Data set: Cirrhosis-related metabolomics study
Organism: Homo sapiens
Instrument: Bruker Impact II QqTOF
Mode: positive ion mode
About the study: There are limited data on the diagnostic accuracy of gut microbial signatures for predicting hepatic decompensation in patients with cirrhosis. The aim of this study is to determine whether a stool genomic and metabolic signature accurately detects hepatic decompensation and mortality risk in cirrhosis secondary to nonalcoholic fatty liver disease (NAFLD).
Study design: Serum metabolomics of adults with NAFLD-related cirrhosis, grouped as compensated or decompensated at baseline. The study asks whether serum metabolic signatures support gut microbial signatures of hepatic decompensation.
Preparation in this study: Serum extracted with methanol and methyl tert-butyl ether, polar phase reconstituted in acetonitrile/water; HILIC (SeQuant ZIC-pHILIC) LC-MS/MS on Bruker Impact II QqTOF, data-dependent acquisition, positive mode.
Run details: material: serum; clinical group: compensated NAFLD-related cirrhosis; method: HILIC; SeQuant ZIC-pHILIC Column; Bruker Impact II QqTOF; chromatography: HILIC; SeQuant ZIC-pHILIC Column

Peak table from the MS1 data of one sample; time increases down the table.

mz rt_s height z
727.003 263 7.7e2 2
812.967 263 7.7e2 -
768.345 263 7.5e2 -
731.680 263 7.4e2 -
751.917 263 6.9e2 -
711.665 263 6.6e2 -
680.311 263 6.3e2 -
154.051 266 2.1e3 -
542.323 266 1.6e3 -
783.547 266 1.2e3 -
795.354 266 1.2e3 -
783.148 266 1.0e3 -
754.723 266 9.8e2 -
812.562 266 9.3e2 -
800.551 266 9.1e2 -
729.171 266 8.5e2 -
508.377 269 1.2e3 -
670.467 269 7.8e2 -
554.392 269 7.8e2 -
989.659 272 1.9e3 1
267.144 272 1.3e3 -
609.396 272 6.1e2 -
699.657 275 7.0e2 -
932.478 278 2.4e3 1
958.492 278 8.5e2 -
956.478 278 6.6e2 -
960.513 278 6.3e2 -
704.823 278 5.7e2 -
445.244 278 5.3e2 -
601.335 281 1.2e3 -
482.357 281 1.1e3 -
469.313 281 9.2e2 -
431.226 281 8.1e2 -
417.213 281 6.2e2 -
111.081 281 4.5e2 -
729.181 281 3.8e2 -
130.065 284 1.5e3 -
483.329 284 9.5e2 -
234.134 284 6.6e2 -
203.059 284 5.8e2 -
839.584 284 5.1e2 -
461.275 287 9.5e2 -
548.373 287 9.3e2 -
774.546 287 7.6e2 -
603.293 287 6.7e2 -
93.070 287 6.3e2 -
227.130 287 6.3e2 -
623.321 287 5.5e2 -
697.488 287 4.4e2 -
139.076 289 2.2e3 -
597.303 289 1.4e3 1
193.108 289 1.2e3 -
665.244 289 7.0e2 -
145.134 289 6.5e2 -
730.506 289 5.9e2 -
579.293 289 5.7e2 -
334.170 289 5.5e2 -
584.257 289 5.4e2 -
85.028 289 5.1e2 -
707.490 289 5.1e2 -
124.087 289 4.3e2 -
107.049 292 9.2e2 -
599.202 292 7.3e2 -
742.526 292 6.2e2 -
882.597 292 5.2e2 -
131.050 295 2.0e3 -
125.097 295 1.6e3 -
206.083 295 8.2e2 -
599.317 295 7.8e2 -
432.310 295 7.0e2 -
710.494 295 6.8e2 -
818.375 295 6.5e2 -
146.061 295 6.3e2 -
772.137 295 5.5e2 -
403.196 298 1.2e3 -
415.212 298 1.0e3 -
649.255 298 1.0e3 -
153.092 298 8.9e2 -
729.007 298 7.5e2 -
385.188 298 6.8e2 -
638.330 298 6.6e2 -
172.133 298 6.1e2 -
583.324 298 5.9e2 -
547.306 301 1.5e3 1
134.081 301 1.3e3 -
181.086 301 1.1e3 -
432.235 301 9.8e2 -
433.243 301 8.1e2 -
113.060 301 5.6e2 -
421.207 304 1.6e3 -
95.086 304 1.4e3 -
119.086 304 1.3e3 -
526.265 304 1.0e3 -
649.247 304 1.0e3 -
115.112 304 9.0e2 -
250.988 304 8.0e2 -
601.265 304 7.6e2 -
359.204 304 7.3e2 -
212.096 304 7.1e2 -
149.023 304 6.9e2 -
